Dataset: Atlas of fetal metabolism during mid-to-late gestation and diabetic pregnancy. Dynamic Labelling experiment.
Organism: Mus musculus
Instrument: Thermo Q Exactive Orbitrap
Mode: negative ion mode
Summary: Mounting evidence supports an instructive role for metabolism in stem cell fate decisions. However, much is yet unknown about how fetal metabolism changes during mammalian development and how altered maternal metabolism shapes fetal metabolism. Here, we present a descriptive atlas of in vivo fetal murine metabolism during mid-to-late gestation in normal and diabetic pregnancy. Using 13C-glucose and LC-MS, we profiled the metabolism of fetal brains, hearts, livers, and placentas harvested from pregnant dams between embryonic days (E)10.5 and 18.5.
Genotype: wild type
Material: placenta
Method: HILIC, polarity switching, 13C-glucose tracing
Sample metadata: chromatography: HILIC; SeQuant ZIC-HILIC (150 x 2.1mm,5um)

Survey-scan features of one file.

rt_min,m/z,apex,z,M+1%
11.95,416.8406,4.5e4,-,-
11.95,440.8590,3.4e4,-,-
11.95,118.9313,2.1e4,-,-
11.95,116.9232,1.8e4,-,-
11.95,166.0456,1.7e4,-,-
11.95,116.9326,1.4e4,-,-
11.95,413.9583,1.3e4,-,-
11.95,605.8835,8.2e3,-,-
11.95,235.1806,7.9e3,-,-
11.95,319.8981,7.8e3,-,-
11.95,136.0390,7.7e3,-,-
11.95,194.9818,7.4e3,-,-
11.95,352.0025,7.1e3,-,-
12.01,320.8947,2.6e4,-,-
12.01,523.9378,2.0e4,-,-
12.01,393.9555,1.9e4,-,-
12.01,589.9095,1.8e4,-,-
12.01,96.9869,1.4e4,-,-
12.01,506.8297,1.4e4,-,-
12.01,284.8665,1.1e4,-,-
12.01,246.9030,9.8e3,-,-
12.01,612.7942,9.0e3,-,-
12.01,448.8370,8.6e3,-,-
12.01,127.0135,8.2e3,-,-
12.01,272.9210,8.0e3,-,-
12.01,248.0791,8.0e3,-,-
12.07,312.9133,6.9e4,-,-
12.07,266.9283,1.2e4,-,-
12.07,158.9332,1.0e4,-,-
12.12,485.1972,1.2e5,1,20
12.12,171.9590,4.2e4,-,-
12.12,234.9316,8.5e3,-,-
12.12,305.2147,8.2e3,-,-
12.17,507.1790,2.1e4,-,-
12.17,407.1011,1.2e4,-,-
12.17,529.1605,1.1e4,-,-
12.17,197.9567,8.9e3,-,-
12.17,215.0552,7.0e3,-,-
12.23,345.1267,4.9e4,-,-
12.23,367.1086,2.9e4,-,-
12.23,187.1188,2.6e4,-,-
12.23,499.9194,1.3e4,-,-
12.23,111.9360,7.6e3,-,-
12.23,139.0750,7.6e3,-,-
12.28,483.9456,3.3e4,-,-
12.28,131.0349,2.1e4,-,-
12.28,199.1051,1.6e4,-,-
12.28,371.0414,1.6e4,-,-
12.28,473.0726,1.3e4,-,-
12.28,217.0714,1.3e4,-,-
12.28,224.9053,7.6e3,-,-
12.28,94.0284,7.3e3,-,-
12.34,134.8932,6.1e4,-,-
12.34,178.9327,2.3e4,-,-
12.34,194.9386,2.2e4,-,-
12.34,352.8603,1.1e4,-,-
12.34,234.9204,9.8e3,-,-
12.39,377.9816,7.6e4,-,-
12.39,246.0564,1.8e4,-,-
12.39,426.8580,1.0e4,-,-
12.39,542.7908,7.1e3,-,-
12.39,246.9031,6.4e3,-,-
12.45,280.9021,1.7e4,-,-
12.45,120.9950,1.6e4,-,-
12.45,264.1597,8.0e3,-,-
12.45,235.1330,6.6e3,-,-
12.50,316.8914,1.8e4,-,-
12.50,382.8640,1.3e4,-,-
12.50,342.8714,1.2e4,-,-
12.50,476.8177,1.1e4,-,-
12.50,300.9157,8.8e3,-,-
12.50,368.8822,8.5e3,-,-
12.50,230.9351,7.9e3,-,-
12.50,359.8906,7.3e3,-,-
12.56,136.8902,2.0e4,-,-
12.56,246.8970,1.9e4,-,-
12.56,180.9249,1.5e4,-,-
12.56,482.8230,1.3e4,-,-
12.56,629.9019,1.1e4,-,-
12.62,146.9647,1.1e4,-,-
12.62,111.0550,1.1e4,-,-
12.62,198.0771,1.0e4,-,-
12.62,184.1079,7.6e3,-,-
12.67,416.8521,1.0e4,-,-
12.73,172.0601,1.0e5,-,-
12.73,407.9888,1.0e5,-,-
12.73,110.0233,8.9e4,-,-
12.73,111.0074,7.2e4,-,-
12.73,146.0444,6.7e4,-,-
12.73,159.5261,6.2e4,-,-
12.73,128.5259,5.5e4,-,-
12.73,166.0463,1.8e4,-,-
12.73,210.9305,1.5e4,-,-
12.73,154.0495,1.3e4,-,-
12.73,336.8983,1.2e4,-,-
12.73,417.1786,1.1e4,-,-
12.73,200.9561,1.0e4,-,-
12.73,116.0241,9.7e3,-,-
12.73,242.8720,9.2e3,-,-
12.73,221.0808,9.0e3,-,-
12.73,97.0281,8.3e3,-,-
12.78,208.9334,2.9e4,-,-
12.78,131.0351,2.2e4,-,-
12.78,146.0710,1.3e4,-,-
12.78,235.1805,1.0e4,-,-
12.78,116.0784,8.5e3,-,-
12.78,276.9310,8.2e3,-,-
12.78,194.9818,7.6e3,-,-
12.84,215.0916,8.9e3,-,-
12.84,227.0915,8.1e3,-,-
12.89,203.0557,9.3e4,-,-
12.89,205.0528,3.1e4,-,-
12.89,236.1043,1.5e4,-,-
12.89,260.1284,1.1e4,-,-
12.89,90.0264,7.7e3,-,-
12.94,319.0624,1.5e5,-,-
12.94,115.9193,1.1e5,-,-
12.94,265.0563,8.5e4,-,-
12.94,459.1411,7.1e4,-,-
12.94,251.0617,7.0e4,-,-
12.94,223.0869,6.1e4,-,-
12.94,419.1486,6.0e4,-,-
12.94,181.0580,5.7e4,-,-
12.94,287.0382,5.7e4,-,-
12.94,300.0544,5.7e4,-,-
12.94,525.1123,5.4e4,-,-
12.94,353.1770,5.3e4,-,-
12.94,327.0305,4.5e4,-,-
12.94,372.9995,4.5e4,-,-
12.94,269.0724,4.4e4,-,-
12.94,374.1331,4.4e4,-,-
12.94,334.1408,4.0e4,-,-
12.94,307.0282,3.8e4,-,-
12.94,263.0797,3.7e4,-,-
12.94,565.1047,3.5e4,-,-
12.94,412.9919,2.9e4,-,-
12.94,199.0687,2.7e4,-,-
12.94,329.0511,2.6e4,-,-
12.94,141.0655,2.5e4,-,-
12.94,477.1067,2.3e4,-,-
12.94,329.1586,2.3e4,-,-
12.94,433.1431,2.2e4,-,-
12.94,455.1255,2.1e4,-,-
12.94,541.0863,1.9e4,-,-
12.94,110.0709,1.9e4,-,-
12.94,457.0187,1.9e4,-,-
12.94,341.0568,1.7e4,-,-
12.94,301.0646,1.6e4,-,-
12.94,267.0358,1.6e4,-,-
12.94,225.0823,1.6e4,-,-
12.94,379.0415,1.5e4,-,-
12.94,363.0386,1.2e4,-,-
12.94,461.1585,1.2e4,-,-
12.94,386.1808,1.2e4,-,-
12.94,163.0473,1.2e4,-,-
12.94,172.9913,1.1e4,-,-
12.94,174.9609,1.0e4,-,-
12.94,289.0588,9.2e3,-,-
12.94,234.9205,7.7e3,-,-
13.00,230.0747,1.2e5,-,-
13.00,397.0179,9.8e4,1,12
13.00,356.1848,5.6e4,1,17
13.00,143.0812,4.9e4,-,-
13.00,146.0940,4.6e4,-,-
13.00,440.1045,4.4e4,-,-
13.00,337.1847,3.7e4,-,-
13.00,205.0762,3.1e4,-,-
13.00,480.0969,3.0e4,-,-
13.00,406.0184,2.3e4,-,-
13.00,631.0764,2.3e4,-,-
13.00,546.0686,1.9e4,-,-
13.00,165.0629,1.4e4,-,-
13.00,340.0465,1.3e4,-,-
13.00,255.0389,1.3e4,-,-
13.00,313.1656,1.2e4,-,-
13.00,488.9812,1.1e4,-,-
13.00,116.9194,9.8e3,-,-
13.00,94.0284,9.6e3,-,-
13.00,185.9632,9.0e3,-,-
13.00,140.0451,8.8e3,-,-
13.05,462.9899,5.6e4,-,-
13.05,393.0024,2.3e4,-,-
13.05,478.9635,2.2e4,-,-
13.05,432.9948,1.6e4,-,-
13.05,482.9720,1.3e4,-,-
13.05,518.9555,1.2e4,-,-
13.05,504.9538,1.0e4,-,-
13.05,586.0610,1.0e4,-,-
13.05,647.0509,9.7e3,-,-
13.05,156.9197,8.4e3,-,-
13.05,446.0109,7.8e3,-,-
13.05,184.0607,7.6e3,-,-
13.11,229.0793,6.0e4,-,-
13.11,126.0546,3.3e4,-,-
13.11,502.9823,3.1e4,-,-
13.11,145.1036,2.4e4,-,-
13.11,210.0847,2.2e4,-,-
13.11,568.9530,1.8e4,-,-
13.11,127.0135,8.3e3,-,-
13.16,194.0898,5.8e4,-,-
13.16,144.0441,2.5e4,-,-
13.16,229.9342,9.9e3,-,-
13.16,236.8694,9.6e3,-,-
13.16,242.1752,8.6e3,-,-
13.22,233.9232,1.4e4,-,-
13.22,258.9025,1.1e4,-,-
13.22,190.0721,7.4e3,-,-
13.27,292.8906,1.1e4,-,-
13.33,347.9864,1.4e4,-,-
13.33,355.0969,1.1e4,-,-
13.33,244.8740,1.1e4,-,-
13.33,476.8177,1.1e4,-,-
13.33,253.9054,9.5e3,-,-
13.33,280.8815,8.4e3,-,-
13.38,293.8978,1.3e4,-,-
13.38,167.9431,8.3e3,-,-
13.44,173.9561,5.2e4,-,-
13.44,155.9455,3.7e4,-,-
13.44,116.9326,9.5e3,-,-
13.49,174.9534,3.4e4,-,-
13.49,173.0946,2.4e4,-,-
13.49,173.1094,1.4e4,-,-
13.49,528.9514,1.1e4,-,-
13.55,156.0764,1.4e5,-,-
13.55,341.0418,9.4e4,-,-
13.55,391.1787,6.6e4,-,-
13.55,341.1905,6.2e4,-,-
13.55,174.1005,5.5e4,-,-
13.55,362.1468,4.9e4,-,-
13.55,293.0625,4.8e4,-,-
13.55,384.1909,4.4e4,-,-
13.55,317.0234,4.0e4,-,-
13.55,413.1606,3.9e4,-,-
13.55,447.0059,3.9e4,-,-
13.55,384.1286,3.8e4,-,-
13.55,284.0709,3.7e4,-,-
13.55,497.1428,3.7e4,-,-
13.55,279.0678,3.6e4,-,-
13.55,385.0317,3.3e4,-,-
13.55,211.0591,3.0e4,-,-
13.55,315.0443,2.9e4,-,-
13.55,258.0811,2.7e4,-,-
13.55,251.0932,2.6e4,-,-
13.55,424.1211,2.1e4,-,-
13.55,519.1239,2.1e4,-,-
13.55,367.0208,1.9e4,-,-
13.55,251.0517,1.8e4,-,-
13.55,257.0858,1.7e4,-,-
13.55,365.1905,1.7e4,-,-
13.55,350.0422,1.5e4,-,-
13.55,194.0325,1.3e4,-,-
13.55,407.0467,1.3e4,-,-
13.55,388.8905,1.3e4,-,-
13.55,390.0347,1.2e4,-,-
13.55,96.9913,1.1e4,-,-
13.55,264.1596,1.0e4,-,-
13.55,141.0543,1.0e4,-,-
13.55,197.9567,7.9e3,-,-
13.60,407.0135,7.5e4,-,-
13.60,337.0260,3.1e4,-,-
13.60,512.9772,2.4e4,-,-
13.60,422.9874,2.3e4,-,-
13.60,357.0160,2.1e4,-,-
13.60,490.0923,2.1e4,-,-
13.60,377.0184,1.3e4,-,-
13.60,222.0962,1.1e4,-,-
13.60,462.9795,9.5e3,-,-
13.66,284.0234,1.2e4,-,-
13.66,329.0706,9.4e3,-,-
13.66,223.1328,7.5e3,-,-
13.66,271.2271,6.9e3,-,-
13.71,156.9428,2.2e4,-,-
13.71,292.1910,9.7e3,-,-
13.71,262.1441,9.7e3,-,-
13.77,277.1835,1.3e4,-,-
13.77,207.1378,1.0e4,-,-
13.77,140.9848,8.3e3,-,-
13.77,213.1485,8.2e3,-,-
13.82,199.0057,1.7e4,-,-
13.82,166.9560,1.7e4,-,-
13.82,94.9823,1.5e4,-,-
13.82,238.9281,1.3e4,-,-
13.82,229.9342,1.2e4,-,-
13.82,386.1808,1.0e4,-,-
13.82,330.8792,9.4e3,-,-
13.82,235.1330,8.4e3,-,-
13.82,359.8692,7.8e3,-,-
13.88,166.0604,3.3e4,-,-
13.88,370.8711,1.8e4,-,-
13.88,361.0029,1.2e4,-,-
13.88,272.9211,1.1e4,-,-
13.88,184.1078,9.5e3,-,-
13.88,206.9102,9.2e3,-,-
13.88,185.0445,8.9e3,-,-
13.88,124.9899,8.4e3,-,-
13.88,143.0811,8.3e3,-,-
13.88,109.0281,8.1e3,-,-
13.94,235.1204,5.8e4,1,14
13.94,144.9740,5.4e4,-,-
13.94,209.0895,3.2e4,-,-
13.94,131.0352,2.2e4,-,-
13.94,156.9538,2.1e4,-,-
13.94,221.1537,1.9e4,-,-
13.94,294.1782,1.8e4,-,-
13.94,436.8422,1.3e4,-,-
13.94,481.9843,1.2e4,-,-
13.94,340.0067,1.1e4,-,-
13.94,244.8739,1.0e4,-,-
13.94,226.1076,8.4e3,-,-
13.94,254.0751,8.2e3,-,-
13.94,260.8913,7.7e3,-,-
13.94,156.9197,7.0e3,-,-
13.99,237.9312,4.5e4,-,-
13.99,184.9662,3.3e4,-,-
13.99,253.9053,1.5e4,-,-
13.99,506.8298,1.3e4,-,-
13.99,196.9276,1.0e4,-,-
13.99,255.0389,9.9e3,-,-
13.99,439.9659,9.8e3,-,-
13.99,144.0652,8.6e3,-,-
13.99,236.9205,8.3e3,-,-
13.99,505.9869,7.2e3,-,-
14.04,400.8665,7.2e4,-,-
14.04,350.8690,4.2e4,-,-
14.04,210.0797,2.1e4,-,-
14.04,343.8952,2.1e4,-,-
14.04,220.9174,1.1e4,-,-
14.04,282.9103,1.0e4,-,-
14.04,338.9876,7.5e3,-,-
14.10,334.8950,1.3e5,-,-
14.10,134.8932,4.0e4,-,-
14.10,440.8589,2.7e4,-,-
14.10,416.8408,2.4e4,-,-
14.10,304.9000,2.4e4,-,-
14.10,246.0563,2.0e4,-,-
14.16,417.9740,4.1e4,-,-
14.16,246.8970,1.5e4,-,-
14.16,280.8814,9.8e3,-,-
14.16,377.1409,8.5e3,-,-
14.21,483.9455,2.7e4,-,-
14.21,166.0457,2.0e4,-,-
14.21,166.0472,1.9e4,-,-
14.21,339.1987,1.4e4,-,-
14.21,136.8902,1.3e4,-,-
14.21,131.0700,1.0e4,-,-
14.21,116.9324,8.9e3,-,-
14.21,182.9301,7.6e3,-,-
14.21,156.1015,7.6e3,-,-
14.27,291.1992,1.2e4,-,-
14.27,281.1499,8.4e3,-,-
14.32,208.9334,1.4e4,-,-
14.32,286.8896,1.4e4,-,-
14.32,589.9094,1.3e4,-,-
14.32,178.0530,1.0e4,-,-
14.32,103.0023,6.5e3,-,-
14.38,442.8305,1.2e4,-,-
14.38,417.1784,1.1e4,-,-
14.38,145.9821,8.7e3,-,-
14.44,244.1656,3.2e4,-,-
14.44,180.9249,1.2e4,-,-
14.44,201.0870,1.1e4,-,-
14.44,211.1329,7.1e3,-,-
14.49,315.0652,2.8e4,-,-
14.49,523.9376,1.4e4,-,-
14.55,209.1008,8.1e4,-,-
14.55,249.0935,3.1e4,-,-
14.55,170.0921,3.0e4,-,-
14.55,192.0740,2.7e4,-,-
14.55,355.0576,1.6e4,-,-
14.55,421.0293,1.1e4,-,-
14.55,388.8905,9.2e3,-,-
14.61,360.8867,1.5e4,-,-
14.61,326.8505,7.6e3,-,-
14.61,192.1017,7.4e3,-,-
14.61,313.0138,7.0e3,-,-
14.66,426.8573,9.0e3,-,-
14.66,461.0607,8.2e3,-,-
14.71,196.9089,1.3e4,-,-
14.71,281.1070,1.1e4,-,-
14.77,116.9323,8.4e3,-,-
14.77,173.9685,8.3e3,-,-
14.77,221.0808,8.2e3,-,-
14.77,378.8477,7.4e3,-,-
14.83,185.9632,9.2e3,-,-
14.83,604.7626,7.7e3,-,-
14.88,258.9203,2.3e4,-,-
14.88,326.1867,2.0e4,-,-
14.88,298.9127,1.7e4,-,-
14.88,214.0723,8.8e3,-,-
14.88,183.0660,8.1e3,-,-
14.88,412.8612,7.9e3,-,-
14.88,413.9583,7.7e3,-,-
14.88,120.0189,7.2e3,-,-
14.94,117.0655,9.0e3,-,-
14.94,228.0879,7.9e3,-,-
14.94,464.8112,6.6e3,-,-
14.99,146.9646,1.9e4,-,-
14.99,460.8420,1.2e4,-,-
14.99,499.9196,9.6e3,-,-
14.99,158.0809,8.0e3,-,-
